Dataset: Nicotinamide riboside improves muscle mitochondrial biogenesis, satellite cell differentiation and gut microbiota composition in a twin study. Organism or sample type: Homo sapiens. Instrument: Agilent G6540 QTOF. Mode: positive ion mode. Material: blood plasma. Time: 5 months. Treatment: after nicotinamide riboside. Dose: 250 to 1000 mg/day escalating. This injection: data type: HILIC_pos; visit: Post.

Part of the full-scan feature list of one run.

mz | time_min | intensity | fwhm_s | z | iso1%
84.080 | 7.29 | 1.9e3 | 3 | - | -
129.101 | 7.29 | 1.3e3 | 4 | - | -
142.097 | 7.29 | 7.6e2 | 18 | - | -
349.139 | 7.29 | 7.6e2 | 2 | - | -
707.492 | 7.29 | 7.3e2 | 20 | - | -
546.488 | 7.29 | 4.9e2 | 7 | - | -
492.115 | 7.29 | 4.7e2 | 4 | - | -
540.451 | 7.29 | 3.9e2 | 4 | - | -
493.123 | 7.30 | 5.8e2 | 3 | - | -
279.158 | 7.30 | 5.6e2 | 7 | - | -
571.462 | 7.30 | 4.9e2 | 26 | - | -
311.314 | 7.30 | 4.8e2 | 10 | - | -
428.382 | 7.30 | 4.7e2 | 7 | - | -
469.392 | 7.30 | 4.2e2 | 14 | - | -
247.038 | 7.31 | 9.4e2 | 4 | - | -
658.510 | 7.31 | 5.6e2 | 21 | - | -
157.133 | 7.31 | 5.3e2 | 7 | - | -
229.199 | 7.31 | 4.9e2 | 7 | - | -
437.342 | 7.31 | 4.2e2 | 17 | - | -
333.302 | 7.32 | 5.1e2 | 15 | - | -
322.285 | 7.32 | 4.4e2 | 10 | - | -
369.383 | 7.32 | 4.1e2 | 6 | - | -
237.009 | 7.32 | 4.0e2 | 4 | - | -
408.367 | 7.34 | 9.7e2 | 28 | - | -
70.065 | 7.35 | 1.6e3 | 2 | - | -
199.132 | 7.35 | 6.2e2 | 8 | - | -
255.157 | 7.35 | 4.1e2 | 4 | - | -
233.021 | 7.36 | 8.2e2 | 4 | - | -
212.144 | 7.36 | 7.3e2 | 13 | - | -
183.985 | 7.36 | 4.1e2 | 5 | - | -
225.133 | 7.37 | 6.5e2 | 9 | - | -
226.161 | 7.37 | 6.4e2 | 3 | - | -
226.181 | 7.37 | 5.9e2 | 13 | - | -
336.316 | 7.37 | 5.2e2 | 6 | - | -
123.085 | 7.39 | 1.2e3 | 13 | - | -
125.986 | 7.39 | 7.1e2 | 7 | - | -
195.186 | 7.39 | 4.9e2 | 7 | - | -
174.954 | 7.39 | 4.9e2 | 11 | - | -
229.197 | 7.41 | 6.0e2 | 2 | - | -
398.371 | 7.41 | 4.0e2 | 16 | - | -
158.154 | 7.42 | 1.0e3 | 15 | - | -
239.149 | 7.42 | 6.1e2 | 6 | - | -
453.399 | 7.42 | 4.3e2 | 16 | - | -
172.956 | 7.43 | 7.7e2 | 15 | - | -
312.324 | 7.43 | 5.3e2 | 6 | - | -
358.363 | 7.44 | 4.3e2 | 6 | - | -
924.016 | 7.44 | 4.0e2 | 7 | - | -
227.174 | 7.45 | 6.5e2 | 9 | - | -
425.366 | 7.45 | 5.1e2 | 8 | - | -
272.235 | 7.45 | 4.3e2 | 10 | - | -
276.120 | 7.47 | 1.3e3 | 2 | - | -
336.321 | 7.47 | 7.4e2 | 22 | - | -
149.023 | 7.47 | 6.9e2 | 4 | - | -
675.676 | 7.47 | 4.2e2 | 23 | - | -
145.985 | 7.48 | 6.8e2 | 7 | - | -
199.127 | 7.48 | 5.0e2 | 4 | - | -
225.130 | 7.49 | 6.8e2 | 6 | - | -
584.476 | 7.50 | 7.3e2 | 6 | - | -
322.287 | 7.50 | 5.0e2 | 16 | - | -
112.039 | 7.50 | 4.5e2 | 7 | - | -
325.203 | 7.50 | 4.1e2 | 6 | - | -
166.122 | 7.52 | 4.3e2 | 10 | - | -
377.326 | 7.52 | 4.2e2 | 6 | - | -
428.340 | 7.53 | 8.0e2 | 4 | - | -
181.988 | 7.53 | 5.6e2 | 4 | - | -
243.288 | 7.53 | 5.2e2 | 37 | - | -
212.146 | 7.54 | 6.2e2 | 8 | - | -
143.118 | 7.54 | 4.8e2 | 5 | - | -
340.351 | 7.54 | 4.8e2 | 19 | - | -
378.320 | 7.54 | 4.0e2 | 13 | - | -
357.007 | 7.55 | 6.6e2 | 3 | - | -
393.286 | 7.55 | 4.2e2 | 13 | - | -
171.150 | 7.55 | 4.0e2 | 9 | - | -
355.011 | 7.56 | 2.0e3 | 2 | - | -
289.293 | 7.56 | 4.9e2 | 6 | - | -
384.400 | 7.56 | 4.8e2 | 14 | - | -
90.935 | 7.56 | 4.0e2 | 4 | - | -
565.565 | 7.57 | 5.5e2 | 6 | - | -
203.064 | 7.57 | 5.0e2 | 15 | - | -
210.161 | 7.57 | 4.7e2 | 7 | - | -
395.359 | 7.58 | 6.1e2 | 4 | - | -
197.990 | 7.58 | 5.5e2 | 6 | - | -
111.055 | 7.58 | 4.4e2 | 4 | - | -
223.989 | 7.59 | 1.1e3 | 4 | - | -
123.054 | 7.59 | 5.8e2 | 14 | - | -
255.940 | 7.59 | 5.4e2 | 3 | - | -
211.143 | 7.59 | 3.9e2 | 7 | - | -
239.017 | 7.60 | 9.3e2 | 6 | - | -
265.015 | 7.60 | 7.2e2 | 3 | - | -
111.010 | 7.60 | 4.3e2 | 5 | - | -
350.016 | 7.61 | 1.3e3 | 4 | - | -
364.342 | 7.61 | 5.2e2 | 12 | - | -
227.172 | 7.61 | 4.0e2 | 5 | - | -
241.014 | 7.61 | 4.0e2 | 3 | - | -
540.447 | 7.63 | 6.7e2 | 12 | - | -
307.005 | 7.63 | 5.0e2 | 4 | - | -
114.055 | 7.63 | 4.8e2 | 7 | - | -
316.321 | 7.64 | 4.9e2 | 27 | - | -
225.132 | 7.65 | 8.7e2 | 5 | - | -
237.233 | 7.65 | 7.0e2 | 7 | - | -
708.514 | 7.65 | 4.7e2 | 4 | - | -
658.506 | 7.65 | 4.5e2 | 9 | - | -
181.133 | 7.65 | 4.3e2 | 7 | - | -
156.077 | 7.67 | 7.4e2 | 7 | - | -
336.323 | 7.68 | 6.0e2 | 8 | - | -
600.467 | 7.68 | 4.8e2 | 51 | - | -
351.331 | 7.68 | 4.6e2 | 6 | - | -
358.371 | 7.68 | 4.1e2 | 4 | - | -
157.134 | 7.68 | 3.9e2 | 9 | - | -
644.498 | 7.69 | 4.7e2 | 5 | - | -
243.206 | 7.69 | 4.3e2 | 4 | - | -
136.112 | 7.70 | 1.1e3 | 7 | - | -
227.177 | 7.70 | 7.2e2 | 4 | - | -
184.985 | 7.71 | 5.2e2 | 5 | - | -
141.959 | 7.72 | 1.0e3 | 22 | - | -
135.043 | 7.72 | 5.7e2 | 7 | - | -
165.113 | 7.72 | 4.8e2 | 12 | - | -
97.968 | 7.72 | 3.8e2 | 8 | - | -
282.279 | 7.73 | 4.9e2 | 4 | - | -
428.338 | 7.73 | 4.1e2 | 8 | - | -
358.367 | 7.74 | 4.5e2 | 26 | - | -
226.181 | 7.75 | 5.1e2 | 7 | - | -
199.130 | 7.76 | 6.4e2 | 15 | - | -
142.097 | 7.76 | 6.3e2 | 29 | - | -
145.076 | 7.76 | 6.1e2 | 9 | - | -
208.133 | 7.77 | 8.4e2 | 18 | - | -
384.402 | 7.77 | 5.7e2 | 29 | - | -
208.135 | 7.78 | 5.4e2 | 4 | - | -
227.172 | 7.79 | 6.5e2 | 4 | - | -
145.985 | 7.79 | 4.7e2 | 13 | - | -
239.148 | 7.80 | 6.7e2 | 4 | - | -
437.346 | 7.80 | 6.1e2 | 15 | - | -
538.537 | 7.80 | 4.2e2 | 12 | - | -
325.200 | 7.80 | 4.2e2 | 7 | - | -
658.508 | 7.81 | 5.3e2 | 10 | - | -
483.405 | 7.81 | 4.8e2 | 6 | - | -
425.365 | 7.81 | 4.1e2 | 14 | - | -
162.112 | 7.82 | 5.7e2 | 5 | - | -
114.065 | 7.82 | 4.0e2 | 13 | - | -
242.221 | 7.82 | 3.9e2 | 13 | - | -
227.176 | 7.83 | 7.5e2 | 4 | - | -
439.382 | 7.84 | 5.4e2 | 31 | - | -
137.069 | 7.85 | 4.9e2 | 3 | - | -
708.507 | 7.86 | 6.8e2 | 22 | - | -
172.956 | 7.86 | 6.7e2 | 12 | - | -
123.055 | 7.87 | 5.1e2 | 7 | - | -
369.382 | 7.87 | 4.0e2 | 5 | - | -
229.195 | 7.88 | 5.9e2 | 5 | - | -
413.264 | 7.88 | 4.5e2 | 12 | - | -
208.135 | 7.89 | 6.9e2 | 3 | - | -
235.000 | 7.89 | 5.6e2 | 6 | - | -
565.564 | 7.89 | 4.5e2 | 14 | - | -
251.184 | 7.89 | 3.9e2 | 8 | - | -
428.334 | 7.90 | 5.6e2 | 6 | - | -
241.031 | 7.91 | 1.9e3 | 5 | - | -
288.290 | 7.91 | 1.1e3 | 18 | - | -
123.084 | 7.91 | 9.9e2 | 15 | - | -
614.482 | 7.91 | 6.1e2 | 19 | - | -
199.135 | 7.91 | 6.0e2 | 7 | - | -
395.352 | 7.91 | 5.2e2 | 6 | - | -
279.161 | 7.91 | 4.9e2 | 6 | - | -
195.148 | 7.91 | 4.4e2 | 15 | - | -
146.080 | 7.92 | 6.0e2 | 9 | - | -
234.946 | 7.93 | 1.0e3 | 8 | - | -
199.130 | 7.93 | 7.6e2 | 12 | - | -
263.087 | 7.94 | 1.6e3 | 4 | - | -
350.933 | 7.94 | 1.0e3 | 2 | - | -
218.974 | 7.94 | 6.7e2 | 9 | - | -
214.254 | 7.94 | 5.2e2 | 6 | - | -
346.009 | 7.94 | 5.1e2 | 22 | - | -
386.829 | 7.94 | 4.3e2 | 2 | - | -
382.882 | 7.95 | 1.4e3 | 3 | - | -
366.910 | 7.95 | 1.3e3 | 3 | - | -
387.838 | 7.95 | 1.1e3 | 4 | - | -
142.938 | 7.95 | 1.0e3 | 8 | - | -
308.915 | 7.95 | 9.3e2 | 5 | - | -
675.675 | 7.95 | 8.8e2 | 4 | 1 | 53
381.876 | 7.95 | 8.7e2 | 2 | - | -
212.144 | 7.95 | 7.2e2 | 20 | - | -
502.829 | 7.95 | 5.6e2 | 3 | - | -
137.982 | 7.95 | 4.8e2 | 2 | - | -
364.341 | 7.96 | 7.0e2 | 25 | - | -
371.864 | 7.96 | 6.4e2 | 4 | - | -
236.946 | 7.96 | 4.3e2 | 6 | - | -
203.063 | 7.96 | 3.9e2 | 3 | - | -
114.055 | 7.96 | 3.9e2 | 7 | - | -
679.510 | 7.97 | 4.8e2 | 9 | - | -
358.367 | 7.97 | 4.6e2 | 32 | - | -
218.977 | 7.98 | 9.0e2 | 7 | - | -
384.346 | 7.99 | 8.1e2 | 31 | - | -
234.949 | 7.99 | 7.5e2 | 7 | - | -
257.224 | 7.99 | 3.9e2 | 9 | - | -
122.054 | 8.00 | 1.2e3 | 8 | - | -
658.510 | 8.00 | 4.3e2 | 15 | - | -
177.949 | 8.00 | 4.2e2 | 9 | - | -
313.869 | 8.00 | 4.1e2 | 9 | - | -
780.633 | 8.02 | 5.6e2 | 18 | - | -
165.109 | 8.02 | 4.5e2 | 5 | - | -
227.174 | 8.03 | 7.1e2 | 10 | - | -
289.292 | 8.03 | 6.4e2 | 2 | - | -
308.294 | 8.03 | 6.2e2 | 12 | - | -
172.956 | 8.03 | 4.8e2 | 5 | - | -
145.985 | 8.03 | 4.2e2 | 23 | - | -
483.408 | 8.04 | 5.2e2 | 18 | - | -
279.159 | 8.04 | 4.6e2 | 12 | - | -
211.083 | 8.04 | 4.4e2 | 5 | - | -
428.337 | 8.05 | 6.0e2 | 6 | - | -
311.315 | 8.06 | 5.5e2 | 7 | - | -
251.185 | 8.06 | 4.4e2 | 6 | - | -
377.327 | 8.06 | 3.9e2 | 5 | - | -
244.189 | 8.07 | 8.0e2 | 7 | - | -
350.326 | 8.07 | 7.7e2 | 27 | - | -
137.071 | 8.07 | 4.7e2 | 6 | - | -
156.076 | 8.07 | 4.1e2 | 6 | - | -
382.379 | 8.08 | 1.1e3 | 70 | - | -
111.055 | 8.08 | 4.4e2 | 11 | - | -
340.348 | 8.08 | 3.9e2 | 5 | - | -
316.320 | 8.09 | 5.6e2 | 3 | - | -
218.977 | 8.10 | 8.5e2 | 3 | - | -
143.117 | 8.11 | 5.9e2 | 24 | - | -
208.133 | 8.12 | 7.3e2 | 37 | - | -
84.959 | 8.13 | 1.9e3 | 9 | - | -
140.916 | 8.13 | 5.4e2 | 8 | - | -
571.461 | 8.13 | 5.1e2 | 8 | - | -
425.364 | 8.13 | 4.4e2 | 5 | - | -
448.835 | 8.14 | 2.1e3 | 5 | - | -
385.902 | 8.14 | 2.0e3 | 4 | - | -
380.336 | 8.14 | 6.3e2 | 21 | - | -
162.125 | 8.14 | 4.3e2 | 5 | - | -
296.970 | 8.14 | 3.9e2 | 8 | - | -
344.876 | 8.15 | 2.1e3 | 4 | - | -
64.016 | 8.15 | 1.8e3 | 8 | - | -
359.903 | 8.15 | 1.7e3 | 5 | - | -
474.833 | 8.15 | 1.7e3 | 4 | - | -
578.794 | 8.15 | 1.4e3 | 5 | - | -
604.792 | 8.15 | 7.4e2 | 4 | - | -
489.859 | 8.15 | 4.8e2 | 4 | - | -
259.936 | 8.15 | 4.0e2 | 7 | - | -
682.752 | 8.15 | 4.0e2 | 3 | - | -
620.785 | 8.15 | 3.9e2 | 7 | - | -
323.931 | 8.16 | 1.1e3 | 13 | - | -
312.362 | 8.16 | 1.1e3 | 7 | - | -
422.838 | 8.16 | 6.4e2 | 5 | - | -
552.791 | 8.16 | 5.3e2 | 5 | - | -
584.472 | 8.16 | 5.0e2 | 37 | - | -
413.269 | 8.16 | 4.9e2 | 7 | - | -
103.050 | 8.16 | 4.3e2 | 7 | - | -
386.863 | 8.17 | 8.6e2 | 12 | - | -
427.891 | 8.17 | 6.7e2 | 6 | - | -
516.820 | 8.17 | 6.0e2 | 8 | - | -
177.956 | 8.17 | 4.9e2 | 6 | - | -
256.948 | 8.17 | 4.4e2 | 4 | - | -
412.867 | 8.18 | 4.6e2 | 3 | - | -
438.803 | 8.19 | 4.2e2 | 8 | - | -
350.891 | 8.20 | 5.1e2 | 16 | - | -
282.905 | 8.21 | 1.2e3 | 14 | - | -
307.914 | 8.21 | 5.4e2 | 15 | - | -
114.091 | 8.22 | 4.1e2 | 10 | - | -
218.979 | 8.23 | 6.5e2 | 10 | - | -
412.859 | 8.23 | 4.0e2 | 4 | - | -
193.974 | 8.24 | 9.3e2 | 20 | - | -
152.947 | 8.24 | 9.0e2 | 12 | - | -
162.126 | 8.24 | 4.4e2 | 8 | - | -
271.916 | 8.25 | 8.9e2 | 17 | - | -
177.956 | 8.25 | 5.3e2 | 19 | - | -
538.536 | 8.26 | 4.4e2 | 9 | - | -
111.055 | 8.26 | 4.1e2 | 8 | - | -
204.889 | 8.26 | 3.9e2 | 10 | - | -
104.070 | 8.27 | 8.2e2 | 10 | - | -
198.128 | 8.28 | 1.9e3 | 57 | - | -
212.145 | 8.28 | 7.0e2 | 6 | - | -
312.324 | 8.28 | 4.6e2 | 26 | - | -
126.989 | 8.28 | 4.3e2 | 16 | - | -
112.039 | 8.29 | 7.2e2 | 5 | - | -
251.186 | 8.29 | 5.5e2 | 10 | - | -
527.435 | 8.29 | 5.1e2 | 14 | - | -
203.063 | 8.29 | 4.6e2 | 13 | - | -
105.954 | 8.30 | 1.1e3 | 6 | - | -
165.113 | 8.30 | 4.3e2 | 7 | - | -
316.321 | 8.32 | 4.4e2 | 15 | - | -
235.000 | 8.33 | 1.7e3 | 18 | - | -
239.080 | 8.33 | 3.9e2 | 4 | - | -
123.055 | 8.34 | 7.7e2 | 6 | - | -
384.349 | 8.35 | 8.7e2 | 8 | - | -
226.181 | 8.36 | 4.7e2 | 11 | - | -
211.002 | 8.36 | 4.4e2 | 15 | - | -
222.112 | 8.38 | 1.0e3 | 12 | - | -
483.408 | 8.38 | 4.9e2 | 27 | - | -
708.509 | 8.39 | 6.1e2 | 27 | - | -
393.290 | 8.39 | 4.4e2 | 14 | - | -
210.159 | 8.39 | 3.8e2 | 5 | - | -
378.981 | 8.40 | 1.6e3 | 3 | - | -
503.958 | 8.40 | 1.0e3 | 3 | - | -
199.129 | 8.40 | 5.7e2 | 9 | - | -
279.160 | 8.40 | 5.3e2 | 5 | - | -
424.985 | 8.40 | 4.5e2 | 2 | - | -
675.672 | 8.41 | 4.4e2 | 7 | - | -
133.075 | 8.41 | 4.1e2 | 6 | - | -
437.343 | 8.42 | 6.2e2 | 8 | - | -
229.198 | 8.42 | 4.9e2 | 3 | - | -
340.354 | 8.42 | 4.1e2 | 4 | - | -
565.563 | 8.44 | 4.8e2 | 17 | - | -
111.056 | 8.45 | 4.9e2 | 6 | - | -
336.319 | 8.46 | 5.4e2 | 14 | - | -
600.466 | 8.46 | 4.4e2 | 7 | - | -
322.286 | 8.46 | 4.3e2 | 14 | - | -
166.122 | 8.46 | 4.2e2 | 7 | - | -
139.123 | 8.47 | 1.1e3 | 16 | - | -
185.127 | 8.47 | 4.8e2 | 6 | - | -
123.055 | 8.47 | 4.5e2 | 23 | - | -
279.162 | 8.48 | 6.5e2 | 3 | - | -
439.384 | 8.48 | 5.0e2 | 2 | - | -
129.102 | 8.49 | 5.9e2 | 22 | - | -
151.035 | 8.49 | 4.7e2 | 24 | - | -
145.985 | 8.50 | 5.6e2 | 10 | - | -
584.473 | 8.50 | 4.7e2 | 4 | - | -
172.958 | 8.50 | 4.0e2 | 12 | - | -
157.169 | 8.51 | 5.7e2 | 4 | - | -
377.323 | 8.51 | 4.6e2 | 21 | - | -
226.159 | 8.53 | 6.6e2 | 33 | - | -
103.050 | 8.53 | 5.2e2 | 8 | - | -
193.972 | 8.53 | 4.5e2 | 6 | - | -
556.442 | 8.54 | 5.1e2 | 33 | - | -
437.343 | 8.54 | 5.0e2 | 4 | - | -
211.003 | 8.54 | 4.6e2 | 12 | - | -
251.185 | 8.54 | 3.9e2 | 16 | - | -
237.232 | 8.55 | 6.3e2 | 20 | - | -
218.981 | 8.55 | 5.9e2 | 18 | - | -
139.050 | 8.55 | 4.0e2 | 5 | - | -
380.338 | 8.56 | 9.8e2 | 11 | - | -
199.131 | 8.56 | 7.3e2 | 5 | - | -
540.444 | 8.58 | 6.0e2 | 24 | - | -
243.286 | 8.58 | 5.2e2 | 12 | - | -
195.148 | 8.58 | 4.7e2 | 3 | - | -
318.874 | 8.60 | 3.8e2 | 5 | - | -
103.050 | 8.61 | 4.6e2 | 4 | - | -
413.270 | 8.61 | 4.4e2 | 5 | - | -
323.931 | 8.61 | 4.2e2 | 4 | - | -
369.383 | 8.63 | 6.6e2 | 4 | - | -
282.905 | 8.64 | 5.7e2 | 12 | - | -
266.223 | 8.64 | 5.5e2 | 12 | - | -
325.201 | 8.64 | 4.8e2 | 5 | - | -
538.537 | 8.64 | 4.7e2 | 9 | - | -
218.984 | 8.65 | 5.3e2 | 7 | - | -
308.293 | 8.65 | 4.5e2 | 12 | - | -
358.366 | 8.65 | 4.3e2 | 12 | - | -
437.346 | 8.66 | 8.5e2 | 40 | - | -
165.110 | 8.66 | 4.9e2 | 6 | - | -
90.935 | 8.67 | 4.3e2 | 25 | - | -
435.322 | 8.68 | 9.9e2 | 59 | - | -
225.131 | 8.68 | 6.3e2 | 26 | - | -
584.475 | 8.69 | 4.1e2 | 8 | - | -
229.199 | 8.70 | 6.4e2 | 6 | - | -
212.143 | 8.70 | 5.8e2 | 13 | - | -
336.322 | 8.71 | 6.1e2 | 17 | - | -
111.055 | 8.71 | 4.2e2 | 20 | - | -
137.070 | 8.72 | 3.8e2 | 3 | - | -
312.362 | 8.74 | 9.0e2 | 20 | - | -
104.070 | 8.75 | 9.1e2 | 14 | - | -
168.015 | 8.75 | 6.0e2 | 3 | - | -
166.125 | 8.75 | 4.1e2 | 7 | - | -
239.080 | 8.76 | 4.6e2 | 7 | - | -
152.947 | 8.77 | 7.4e2 | 5 | - | -
203.065 | 8.77 | 3.9e2 | 7 | - | -
226.178 | 8.78 | 6.6e2 | 18 | - | -
340.350 | 8.78 | 5.4e2 | 17 | - | -
709.517 | 8.78 | 4.5e2 | 6 | - | -
103.050 | 8.79 | 5.2e2 | 4 | - | -
439.379 | 8.80 | 4.2e2 | 21 | - | -
239.085 | 8.80 | 4.0e2 | 4 | - | -
322.285 | 8.81 | 4.4e2 | 16 | - | -
346.008 | 8.81 | 4.2e2 | 4 | - | -
316.320 | 8.82 | 4.4e2 | 13 | - | -
393.290 | 8.82 | 4.0e2 | 19 | - | -
424.363 | 8.83 | 6.8e2 | 46 | - | -
243.287 | 8.83 | 4.1e2 | 6 | - | -
211.001 | 8.83 | 4.0e2 | 5 | - | -
336.325 | 8.85 | 6.3e2 | 7 | - | -
413.267 | 8.85 | 6.0e2 | 12 | - | -
212.145 | 8.85 | 5.4e2 | 5 | - | -
323.930 | 8.85 | 4.4e2 | 12 | - | -
780.635 | 8.85 | 3.9e2 | 34 | - | -
255.946 | 8.86 | 5.9e2 | 5 | - | -
195.185 | 8.87 | 6.5e2 | 8 | - | -
380.337 | 8.87 | 5.5e2 | 34 | - | -
336.319 | 8.90 | 5.7e2 | 4 | - | -
199.144 | 8.90 | 4.7e2 | 6 | - | -
214.254 | 8.90 | 3.9e2 | 2 | - | -
428.338 | 8.91 | 5.7e2 | 15 | - | -
452.398 | 8.91 | 4.9e2 | 4 | - | -
279.159 | 8.92 | 7.2e2 | 4 | - | -
218.983 | 8.92 | 5.4e2 | 10 | - | -
225.131 | 8.93 | 5.6e2 | 27 | - | -
468.390 | 8.94 | 7.7e2 | 27 | - | -
540.447 | 8.94 | 5.9e2 | 15 | - | -
193.142 | 8.95 | 9.1e2 | 9 | - | -
199.131 | 8.95 | 6.7e2 | 16 | - | -
243.288 | 8.95 | 5.6e2 | 7 | - | -
177.956 | 8.95 | 4.6e2 | 3 | - | -
395.357 | 8.96 | 4.1e2 | 15 | - | -
